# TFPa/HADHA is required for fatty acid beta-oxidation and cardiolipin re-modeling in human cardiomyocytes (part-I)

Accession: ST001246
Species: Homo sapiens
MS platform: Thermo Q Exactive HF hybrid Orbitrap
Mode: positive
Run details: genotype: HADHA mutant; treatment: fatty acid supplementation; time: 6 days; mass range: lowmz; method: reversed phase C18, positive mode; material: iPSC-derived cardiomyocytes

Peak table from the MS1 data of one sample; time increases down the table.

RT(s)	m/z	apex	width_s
410	325.220	7.1e5	101
410	552.571	6.7e5	4
410	722.666	4.8e5	4
410	665.583	3.8e5	8
410	694.635	1.9e5	4
410	621.545	1.7e5	4
411	616.564	1.7e6	5
411	806.648	1.5e6	4
411	576.571	1.1e6	4
411	784.665	5.8e5	4
411	603.535	5.5e5	4
411	659.502	5.2e5	5
411	708.651	4.7e5	4
411	681.686	4.5e5	4
411	800.616	4.3e5	4
411	532.439	2.9e5	27
411	695.703	2.2e5	4
411	792.670	1.7e5	2
411	132.138	6.8e5	67
411	602.587	2.1e5	3
412	785.617	2.5e5	4
412	142.004	2.1e5	8
412	826.570	1.1e6	6
412	827.701	3.1e5	5
412	214.953	1.9e5	2
412	213.231	1.7e5	4
413	665.692	2.9e5	4
413	801.686	1.3e6	5
413	371.240	3.3e5	21
413	884.528	2.5e5	5
414	124.087	3.9e5	17
414	823.667	3.1e5	5
414	279.145	2.4e5	21
414	368.270	1.7e5	2
414	578.587	1.3e6	4
414	437.346	2.9e5	27
414	800.653	2.8e5	6
414	435.322	2.7e5	10
414	600.569	2.6e5	4
415	803.691	2.2e5	5
415	690.650	1.7e5	2
415	130.153	2.0e5	6
416	668.595	2.0e6	5
416	646.613	2.0e6	5
416	628.603	6.0e5	5
416	733.718	3.0e5	5
416	750.558	2.6e5	7
416	130.161	4.8e5	7
416	764.574	1.6e5	4
416	192.074	1.6e5	3
417	602.588	1.8e5	3
417	642.580	5.9e5	5
417	785.625	3.6e5	5
417	828.584	2.0e5	4
417	342.168	1.7e5	9
418	218.920	1.6e5	18
419	214.102	9.2e5	30
419	214.105	3.9e5	10
419	196.180	1.8e5	7
420	303.147	2.5e5	12
420	537.395	2.1e5	6
420	279.174	2.0e5	3
421	579.293	3.8e5	10
421	802.668	2.5e5	6
421	198.177	2.4e5	10
421	429.240	2.2e5	9
421	691.418	2.2e5	6
421	531.488	1.9e5	4
421	149.030	1.6e5	6
423	130.153	1.7e5	4
424	164.921	2.2e5	11
424	196.159	1.9e5	18
425	125.107	4.3e5	74
425	671.549	1.8e5	6
425	664.588	1.5e6	6
425	666.687	1.3e6	5
425	637.635	1.3e6	5
425	1186.188	1.1e6	3
425	148.397	9.1e5	5
425	132.138	6.7e5	20
425	652.674	6.4e5	5
425	148.400	5.9e5	5
425	651.651	4.1e5	5
425	148.647	3.5e5	5
425	310.313	2.9e5	5
425	198.177	2.8e5	8
425	708.734	2.4e5	4
425	170.173	2.3e5	5
425	148.651	2.2e5	5
425	893.731	1.9e5	4
425	206.894	1.8e5	13
425	217.970	1.7e5	5
426	631.554	4.2e5	5
426	142.004	1.7e5	5
427	214.071	2.7e5	16
427	142.996	1.7e5	2
427	758.606	2.0e6	5
427	669.543	2.0e6	6
427	780.588	8.1e5	5
427	279.152	5.9e5	4
427	802.570	5.0e5	5
427	732.591	2.3e5	3
427	522.443	2.2e5	5
427	651.533	2.0e5	4
427	860.528	1.9e5	4
427	149.017	1.8e5	13
427	304.210	1.6e5	3
428	666.639	5.8e5	4
429	759.609	9.2e5	5
429	688.621	4.2e5	4
429	124.087	3.0e5	3
429	371.240	2.4e5	17
429	695.559	8.2e5	4
429	691.418	1.8e5	5
429	690.603	6.3e5	5
429	634.614	1.9e5	4
430	667.642	2.0e5	4
430	656.595	1.8e5	4
430	338.342	1.7e5	7
430	342.168	1.7e5	5
430	279.174	1.7e5	3
431	519.475	3.1e5	4
431	653.548	1.6e5	3
432	269.226	1.6e6	6
432	841.716	1.2e6	5
432	124.087	3.9e5	10
432	863.698	3.1e5	4
432	896.142	1.9e5	3
433	203.921	2.4e5	4
433	906.673	1.8e5	3
433	132.138	7.0e5	8
433	844.679	3.9e5	5
433	435.322	3.6e5	12
433	761.588	1.6e5	3
433	895.641	6.8e5	5
433	866.661	2.9e5	4
434	838.183	5.8e5	4
434	905.670	3.3e5	4
434	760.620	1.8e5	4
434	130.153	1.7e5	3
435	129.102	6.1e5	16
435	135.084	5.6e5	58
435	196.180	1.7e5	11
436	171.149	6.2e5	279
436	214.074	5.3e5	42
436	214.147	1.9e5	6
436	142.996	1.8e5	6
436	214.063	1.8e5	2
436	217.968	1.6e5	6
436	436.342	1.1e6	27
436	692.620	8.9e5	4
436	690.604	8.6e5	4
436	695.559	7.3e5	4
436	685.517	6.3e5	4
436	784.621	5.6e5	4
436	870.695	4.7e5	5
436	748.681	4.4e5	4
436	341.305	4.1e5	4
436	734.666	3.7e5	4
436	647.559	2.7e5	2
436	338.342	2.4e5	2
436	806.603	2.3e5	2
437	651.532	2.4e5	5
437	663.454	2.3e5	6
437	646.577	1.8e5	3
437	210.313	1.6e5	10
437	279.145	2.6e5	33
437	727.502	1.7e5	4
438	130.161	5.0e5	12
438	537.395	2.1e5	3
438	607.613	2.0e5	3
438	149.030	1.9e5	6
438	194.117	3.3e5	197
438	213.231	2.0e5	4
438	214.954	1.9e5	4
439	142.004	2.3e5	11
439	577.517	2.6e5	4
440	579.293	3.6e5	12
440	130.153	1.9e5	11
441	604.535	2.2e5	3
441	196.159	1.9e5	12
442	832.240	1.7e5	3
442	619.527	2.0e6	4
442	614.572	8.9e5	4
442	603.532	4.1e5	4
442	124.087	3.2e5	6
442	279.173	2.0e5	5
442	810.637	1.9e5	5
442	214.033	1.9e5	8
442	164.921	1.9e5	11
442	206.894	1.6e5	7
443	139.123	4.2e5	85
444	214.071	3.0e5	14
444	691.418	1.9e5	9
444	130.162	4.1e5	4
444	196.145	1.6e5	4
444	214.105	4.1e5	22
445	694.719	2.3e5	3
445	629.595	1.9e5	2
446	607.614	5.1e5	4
